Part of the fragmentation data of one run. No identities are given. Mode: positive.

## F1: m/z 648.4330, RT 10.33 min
strong (>30%): 648.433
medium (5-30%): 329.153 123.041 197.076
weak (<5%): 255.118 137.056 645.528 237.107 181.082 195.095 311.139 209.075 295.146 153.050 389.251 409.263 271.108 267.120 211.092 621.417 585.522 193.081 223.091 183.061 341.152 447.289 385.181 505.332 330.155 251.122 237.146 345.141 646.534 645.423 251.087 179.065

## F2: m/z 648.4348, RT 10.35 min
strong (>30%): 648.431
medium (5-30%): 329.153 123.041 197.075
weak (<5%): 255.119 195.096 181.081 585.512 645.532 237.107 137.055 209.078 117.089 341.152 345.149 179.067 343.168 505.330 621.402 193.080 325.164 211.092 586.519 313.158 389.243 175.132 447.288 385.182 295.146 223.089 183.059 239.124 380.239 467.303 323.143 327.138

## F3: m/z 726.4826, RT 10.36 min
strong (>30%): 726.481
medium (5-30%): 123.041 137.055
weak (<5%): 181.079 209.073 329.152 255.115 237.109 193.082 197.077 251.123 223.091 685.424 183.060 409.215 723.365 425.209 365.188 295.146 341.150 165.090 403.190 179.106 369.179 385.177 195.096 253.101 179.063 447.287 221.112 209.112 367.170 724.476 345.151 133.086 686.429

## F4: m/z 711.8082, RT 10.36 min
strong (>30%): 711.806
medium (5-30%): 123.039 197.075 209.076
weak (<5%): 195.096 329.152 137.056 211.091 237.106 267.115 193.080 403.189 183.060 295.147 369.184 175.131 251.121 255.118 181.081 179.064 351.176 223.093 253.104 387.188 385.180 365.190 709.330 117.089 397.181 179.102 307.147 446.278 281.134

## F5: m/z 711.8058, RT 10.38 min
strong (>30%): 711.806
medium (5-30%): 123.040
weak (<5%): 137.055 255.116 181.082 211.091 209.076 197.077 329.152 237.107 267.116 253.100 311.145 177.085 385.178 193.080 271.114 183.063 295.151 403.186 223.091 207.095 351.174 195.097 399.196 179.065 709.321 235.128 323.146 397.177 353.152 409.260 175.130 313.154 679.450 251.122

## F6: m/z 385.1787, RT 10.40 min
strong (>30%): 255.117 123.041 183.061 181.080 137.057 179.065 121.061
medium (5-30%): 209.076 197.074 195.095 251.122 193.080 253.103 311.146 165.050 295.150 223.089 179.104 383.198 253.134 164.077 237.108 123.079 239.088 109.099 182.085 138.062 139.071 383.167 125.019 122.032 124.046 221.112 256.125 123.114 279.154

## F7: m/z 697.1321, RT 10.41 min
strong (>30%): 697.131
medium (5-30%): 123.039 329.153 209.074
weak (<5%): 197.075 181.080 195.096 237.107 193.079 251.124 137.056 211.092 341.154 295.150 385.181 369.183 424.269 255.117 367.168 397.177 267.117 179.101 311.144 351.177 695.347 191.063 395.242 381.182 387.197 293.170 337.156 293.133 403.187 383.199 117.088 325.161

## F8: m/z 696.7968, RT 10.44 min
strong (>30%): 696.795
medium (5-30%): 123.041 193.080 197.076 137.056
weak (<5%): 209.076 341.152 255.116 223.093 181.082 271.113 195.097 251.121 351.172 329.150 385.180 237.106 409.259 381.182 369.182 295.145 313.155 239.087 367.169 249.107 281.134 387.193 211.092 221.112 367.204 325.156 357.149 265.101 279.149 267.116 353.159

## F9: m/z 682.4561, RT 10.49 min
strong (>30%): 682.456
medium (5-30%): 680.704 680.454 123.040 197.077 181.081
weak (<5%): 137.056 329.153 237.107 255.116 311.141 223.090 325.156 209.076 193.083 341.155 679.447 251.125 117.089 253.102 267.117 353.190 343.171 367.171 295.149 183.062 221.113 381.181 678.936 195.096 211.091 385.178 460.293

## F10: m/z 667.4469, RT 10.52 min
strong (>30%): 667.447
medium (5-30%): 123.041
weak (<5%): 181.081 329.152 197.076 193.081 137.056 255.118 665.326 237.107 209.079 195.098 447.287 295.145 313.158 211.091 235.128 369.183 233.174 221.113 409.265 323.141 183.062 505.329 621.410 380.241 337.159 251.122 165.051 253.142 341.157 309.125 81.030

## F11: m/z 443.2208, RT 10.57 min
strong (>30%): 123.041 255.118 197.076
medium (5-30%): 237.106 443.222 295.149 181.083 137.055 223.091 251.122 209.078 235.127 183.060 237.142 179.065 177.086 193.082 311.143 195.098 121.062 441.207 123.115 179.105 165.051 123.079 125.020 211.090 138.064 253.101 253.133 283.113 281.136 221.115 367.169 441.314 293.132

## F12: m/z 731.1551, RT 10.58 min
strong (>30%): 731.154
medium (5-30%): 728.734 728.486 728.237 728.984 727.987 729.232
weak (<5%): 329.156 729.487 123.040 181.082 137.056 369.181 255.118 729.588 385.181 727.607 195.095 387.195 729.632 197.076 728.610 183.061 221.112 211.091 209.075 295.150 427.222 729.344 237.108 729.393 425.212 251.123 403.191 223.091 399.195

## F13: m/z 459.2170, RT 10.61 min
strong (>30%): 123.040 255.117 181.081 197.075 183.061 137.054 457.341 193.081 269.134
medium (5-30%): 329.153 121.061 195.096 138.061 179.064 237.105 253.100 221.110 235.127 325.158 267.114 165.049 163.070 457.241 239.085 209.075 123.080 403.310 223.090 179.103 271.109 249.107 239.122 211.092 403.282 311.141 238.109

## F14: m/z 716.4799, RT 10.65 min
strong (>30%): 716.479
medium (5-30%): 123.041 181.081 197.078 329.154
weak (<5%): 137.056 713.603 211.092 255.119 193.082 385.178 341.153 183.059 209.075 237.107 253.102 221.112 399.193 387.194 369.184 343.168 295.147 403.184 713.362 195.097 367.171 267.116 353.157 395.253 313.157 397.181 381.187 327.137 357.145 655.598 482.308

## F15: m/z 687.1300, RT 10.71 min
strong (>30%): 687.128
medium (5-30%): 685.571 685.427 123.041
weak (<5%): 329.153 197.077 237.107 255.117 137.055 181.082 385.178 193.082 341.154 209.076 369.181 387.197 195.097 447.289 311.144 389.247 179.065 211.090 267.120 327.137 313.159 345.146 438.281 253.100 627.562 235.128 223.092 295.146 175.132 177.087 685.342 563.370

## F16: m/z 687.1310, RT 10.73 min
strong (>30%): 687.130
weak (<5%): 685.434 329.157 685.569 255.118 123.040 181.081 137.056 195.097 209.077 197.078 237.108 409.258 447.287 325.160 438.284 387.193 380.244 563.371 193.080 341.154 369.188 621.412 267.119 253.139 467.303 685.340 313.154 343.169 679.457 684.704 525.346 211.090 253.104 251.122 505.328

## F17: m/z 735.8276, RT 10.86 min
strong (>30%): 735.827
medium (5-30%): 123.040
weak (<5%): 197.077 181.082 255.118 403.192 329.157 137.056 237.106 271.114 211.093 415.190 223.092 733.350 179.065 732.487 387.198 209.076 313.164 732.250 411.191 235.129 733.547 385.179 733.413 431.192 265.101 717.473 283.116 511.332 621.418 379.207 409.260 253.105 195.098 295.112

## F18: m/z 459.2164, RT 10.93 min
strong (>30%): 123.041 197.076 255.118 181.083 137.056 269.134 183.060 195.099 237.107 179.068 457.240
medium (5-30%): 457.347 138.064 223.091 267.114 457.312 209.076 193.082 251.124 211.092 179.103 459.216 253.140 121.061 329.158 327.138 165.053 295.151 297.129 221.110 123.080 235.129 325.159 239.089 197.115 309.165

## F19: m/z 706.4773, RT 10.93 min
strong (>30%): 706.477
weak (<5%): 123.040 255.118 329.154 197.077 403.192 181.082 438.286 387.195 137.056 409.261 209.076 223.091 385.178 195.097 467.302 447.289 295.150 380.239 389.252 505.335 211.092 351.174 399.195 221.113 341.158 438.786 251.121 271.111 179.066 679.459 237.110 351.222 311.143 239.121 703.340

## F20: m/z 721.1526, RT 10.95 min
strong (>30%): 721.152 685.431
medium (5-30%): 717.734 717.982 717.481 123.040 551.322 329.156
weak (<5%): 607.391 209.078 181.082 237.109 255.117 197.075 718.228 195.096 211.092 495.259 718.474 663.450 137.055 664.450 251.123 719.378 295.151 718.723 387.192 121.063 223.093 608.394 403.191 415.190 552.331 447.289 267.120 686.439

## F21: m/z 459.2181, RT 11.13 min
strong (>30%): 123.040 255.119 137.056 197.077 181.082 183.060
medium (5-30%): 269.132 195.100 457.316 193.082 329.155 223.092 121.062 253.103 253.138 221.113 457.239 139.073 237.111 179.067 198.078 165.050 251.125 239.090 210.080 267.119 456.332 256.119 297.132 123.078 403.308 295.150 369.186 138.062 165.087 271.112

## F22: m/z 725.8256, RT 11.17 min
strong (>30%): 725.825
medium (5-30%): 685.432 686.435
weak (<5%): 123.041 329.154 195.098 197.076 193.081 181.082 137.055 255.118 237.108 723.354 271.115 367.169 369.186 211.096 295.149 496.327 467.303 313.156 209.075 722.221 251.123 365.190 385.183 269.137 381.187 387.195 417.203 409.259 438.282 351.175 323.145 307.151 253.103

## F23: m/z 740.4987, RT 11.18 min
strong (>30%): 740.500
medium (5-30%): 123.040 197.077 211.094 255.120
weak (<5%): 137.057 209.078 181.082 237.108 251.122 369.185 195.098 329.154 381.186 397.185 738.491 311.146 193.085 253.102 385.180 295.151 223.091 281.137 341.156 387.191 419.190 153.050 379.174 313.162 267.118 411.198 183.063 343.167 399.199 365.193 323.141

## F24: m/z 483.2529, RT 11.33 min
strong (>30%): 123.041 181.083 209.078 197.077 223.092 237.107 195.098 481.248 137.057 221.113 193.083 179.103 235.129 351.175 251.124 177.089
medium (5-30%): 295.149 483.253 253.102 253.139 179.066 267.120 277.141 165.087 255.118 237.143 165.051 293.134 121.061 309.130 293.174 309.161 139.074 353.190 207.098 138.063

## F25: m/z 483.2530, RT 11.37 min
strong (>30%): 123.040 181.083 209.077 237.107 179.066 223.093 193.082 483.252 195.097 251.125 255.117 235.128 277.141 295.149
medium (5-30%): 183.060 267.120 481.248 293.136 253.104 121.062 281.135 235.093 207.095 351.174 137.056 221.114 293.174 197.078 279.120 239.085 177.089 179.105 263.124 125.020 163.071 253.140

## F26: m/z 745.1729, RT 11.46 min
strong (>30%): 745.175
medium (5-30%): 742.752 743.002 743.252 742.504
weak (<5%): 743.504 181.082 255.121 137.055 197.078 209.077 123.041 385.182 329.156 387.200 237.108 177.088 211.093 269.134 399.196 295.149 742.646 325.159 496.834 223.093 369.184 253.104 179.102 743.624 195.101 253.139 193.083 409.262 251.123 271.114 383.204

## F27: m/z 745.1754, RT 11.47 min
strong (>30%): 745.174
medium (5-30%): 742.750 743.251 743.000
weak (<5%): 742.502 123.042 743.500 255.118 329.156 209.079 197.077 195.097 181.084 193.083 387.195 447.289 137.054 235.132 467.306 525.351 403.191 743.377 211.094 295.149 496.325 399.193 267.120 438.284 385.179 183.063 253.139 311.144 443.221 271.117 742.670 743.612

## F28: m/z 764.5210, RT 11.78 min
strong (>30%): 764.522
weak (<5%): 123.041 387.195 329.156 403.195 197.078 195.099 209.077 255.122 193.083 385.180 137.056 438.289 211.093 267.118 447.291 181.083 237.108 761.418 269.138 311.142 496.334 459.219 443.225 223.094 467.307 271.112 341.158 525.848 409.259 461.235 761.514 295.147 345.156

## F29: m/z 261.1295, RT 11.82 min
strong (>30%): 261.130
weak (<5%): 205.083 206.116

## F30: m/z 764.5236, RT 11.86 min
strong (>30%): 764.522
medium (5-30%): 137.056
weak (<5%): 123.040 197.078 329.156 403.195 211.093 237.111 195.096 181.084 255.120 295.148 387.194 385.187 761.392 443.223 253.105 179.068 183.063 271.116 415.189 399.200 351.174 381.184 397.184 209.078 369.184 401.178 431.183 455.228 762.405 311.147 251.090 343.174 409.266 425.215

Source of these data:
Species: Mus musculus
MS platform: maXis
Preparation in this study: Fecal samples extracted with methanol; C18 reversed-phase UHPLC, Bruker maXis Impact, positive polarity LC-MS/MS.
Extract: methanol
Method: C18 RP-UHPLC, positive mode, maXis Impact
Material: feces
Data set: SEED Mouse Fecal
MassIVE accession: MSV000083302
